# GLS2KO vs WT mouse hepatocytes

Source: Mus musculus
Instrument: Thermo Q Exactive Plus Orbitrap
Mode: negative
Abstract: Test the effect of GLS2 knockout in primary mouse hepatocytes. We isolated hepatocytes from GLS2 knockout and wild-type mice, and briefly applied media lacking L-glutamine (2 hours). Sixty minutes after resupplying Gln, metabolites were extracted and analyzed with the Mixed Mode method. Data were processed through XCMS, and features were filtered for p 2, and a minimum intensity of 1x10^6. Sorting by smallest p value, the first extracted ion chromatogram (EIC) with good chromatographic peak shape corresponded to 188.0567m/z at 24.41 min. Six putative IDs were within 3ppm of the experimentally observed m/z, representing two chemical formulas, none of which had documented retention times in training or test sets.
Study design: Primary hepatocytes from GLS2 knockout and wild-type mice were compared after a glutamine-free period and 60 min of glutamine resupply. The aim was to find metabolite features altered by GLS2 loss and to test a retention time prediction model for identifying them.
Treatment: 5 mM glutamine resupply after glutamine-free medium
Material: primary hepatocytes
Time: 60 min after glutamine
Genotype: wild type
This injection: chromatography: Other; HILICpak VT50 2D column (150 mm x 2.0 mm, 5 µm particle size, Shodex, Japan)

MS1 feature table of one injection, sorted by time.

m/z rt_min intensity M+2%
327.3008 23.26 5.6e4 -
99.0504 23.26 5.4e4 -
102.0562 23.29 1.6e5 -
126.8856 23.29 1.0e5 -
226.8309 23.29 6.6e4 -
91.0039 23.30 2.1e5 -
313.8918 23.30 1.8e5 -
126.9252 23.32 1.2e5 -
456.8477 23.33 4.9e4 -
336.8884 23.35 1.7e5 -
126.9255 23.35 1.1e5 -
126.9265 23.36 4.9e4 -
126.8860 23.36 4.5e4 -
126.9516 23.38 5.5e4 -
127.6022 23.39 4.3e4 -
126.2143 23.39 4.3e4 -
102.0563 23.42 1.6e5 -
384.9293 23.42 4.5e4 -
98.8490 23.43 7.4e4 -
96.8725 23.43 4.6e4 -
126.8592 23.45 5.4e4 -
345.9750 23.48 1.4e5 -
370.9137 23.48 1.3e5 -
126.8850 23.52 5.5e4 -
284.9166 23.54 8.9e4 -
126.8584 23.54 6.4e4 -
356.8979 23.55 1.5e5 -
91.0039 23.57 2.5e5 -
98.0250 23.57 1.1e5 -
72.9933 23.57 1.1e5 -
344.8419 23.57 6.0e4 -
126.8847 23.61 8.4e4 -
126.9250 23.64 9.4e4 -
126.9512 23.65 4.8e4 -
85.0046 23.67 1.3e5 -
76.0123 23.67 1.0e5 -
126.8851 23.68 1.1e5 -
232.9450 23.68 7.3e4 -
75.0752 23.68 4.3e4 -
246.8644 23.70 2.1e5 -
